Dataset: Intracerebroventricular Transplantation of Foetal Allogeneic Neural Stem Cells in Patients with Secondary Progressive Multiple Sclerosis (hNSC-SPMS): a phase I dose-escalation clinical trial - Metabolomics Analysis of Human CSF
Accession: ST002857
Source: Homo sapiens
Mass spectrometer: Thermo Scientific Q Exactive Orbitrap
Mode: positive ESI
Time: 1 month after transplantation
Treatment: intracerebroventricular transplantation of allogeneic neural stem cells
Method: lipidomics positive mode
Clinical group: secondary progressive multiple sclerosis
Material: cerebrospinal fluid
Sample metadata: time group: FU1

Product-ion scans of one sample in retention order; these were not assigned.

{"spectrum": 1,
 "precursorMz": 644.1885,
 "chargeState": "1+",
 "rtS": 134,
 "mz": [355.069, 299.060, 498.959, 559.514],
 "intensity": [100, 71, 65, 52]}

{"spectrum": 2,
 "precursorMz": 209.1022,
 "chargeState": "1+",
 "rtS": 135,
 "mz": [167.055, 149.023, 135.080, 149.044, 209.102, 169.034],
 "intensity": [100, 27, 24, 9, 7, 4]}

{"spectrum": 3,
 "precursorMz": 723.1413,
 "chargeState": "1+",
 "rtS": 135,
 "mz": [667.765, 148.189, 497.999, 140.024, 88.930, 70.943, 85.055, 53.041],
 "intensity": [100, 99, 92, 86, 83, 77, 72, 66]}

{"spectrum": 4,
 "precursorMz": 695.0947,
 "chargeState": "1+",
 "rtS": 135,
 "mz": [328.657, 67.989, 215.984, 75.019],
 "intensity": [100, 97, 96, 86]}

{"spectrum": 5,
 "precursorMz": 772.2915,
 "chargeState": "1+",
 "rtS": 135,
 "mz": [304.192, 471.102, 242.722, 70.886, 251.233, 60.935],
 "intensity": [100, 91, 84, 84, 82, 78]}

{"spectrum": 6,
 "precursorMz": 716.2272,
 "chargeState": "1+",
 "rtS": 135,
 "mz": [706.015, 360.706, 572.669, 509.689, 75.048, 264.792, 152.137],
 "intensity": [100, 89, 81, 78, 76, 76, 76]}

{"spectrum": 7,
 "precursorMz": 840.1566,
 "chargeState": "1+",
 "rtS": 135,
 "mz": [437.149, 652.146, 104.124, 69.963, 78.082],
 "intensity": [100, 80, 68, 65, 62]}

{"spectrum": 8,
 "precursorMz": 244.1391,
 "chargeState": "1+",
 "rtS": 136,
 "mz": [119.019, 161.066, 179.076, 142.035, 137.029, 160.046, 101.009, 228.041, 184.082, 82.999, 163.977, 124.025, 61.957],
 "intensity": [100, 77, 69, 68, 64, 29, 10, 4, 3, 2, 2, 2, 2]}

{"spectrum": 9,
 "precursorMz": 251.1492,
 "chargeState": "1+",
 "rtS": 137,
 "mz": [167.055, 209.102, 149.045, 135.081, 149.023],
 "intensity": [100, 20, 9, 8, 4]}

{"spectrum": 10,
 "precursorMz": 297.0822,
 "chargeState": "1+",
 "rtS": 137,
 "mz": [283.030, 237.079, 91.058, 281.051, 256.263, 266.999, 225.042, 73.048, 265.019, 223.063, 251.008],
 "intensity": [100, 45, 29, 28, 14, 13, 13, 8, 6, 5, 3]}

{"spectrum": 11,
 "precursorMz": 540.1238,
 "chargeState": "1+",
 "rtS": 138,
 "mz": [91.058, 418.996, 73.048, 223.063, 358.068, 299.061, 225.042, 400.985, 357.066, 285.010, 167.056, 359.030, 225.062, 415.037, 224.066, 356.068, 302.059, 396.804, 72.879, 61.905],
 "intensity": [100, 76, 22, 18, 14, 13, 13, 13, 11, 10, 10, 9, 8, 8, 8, 8, 7, 6, 5, 4]}

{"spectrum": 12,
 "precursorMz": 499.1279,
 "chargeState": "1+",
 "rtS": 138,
 "mz": [499.131, 421.828, 136.698, 223.487, 185.835, 119.802, 56.401, 66.879, 74.126],
 "intensity": [100, 19, 18, 18, 16, 15, 15, 14, 14]}
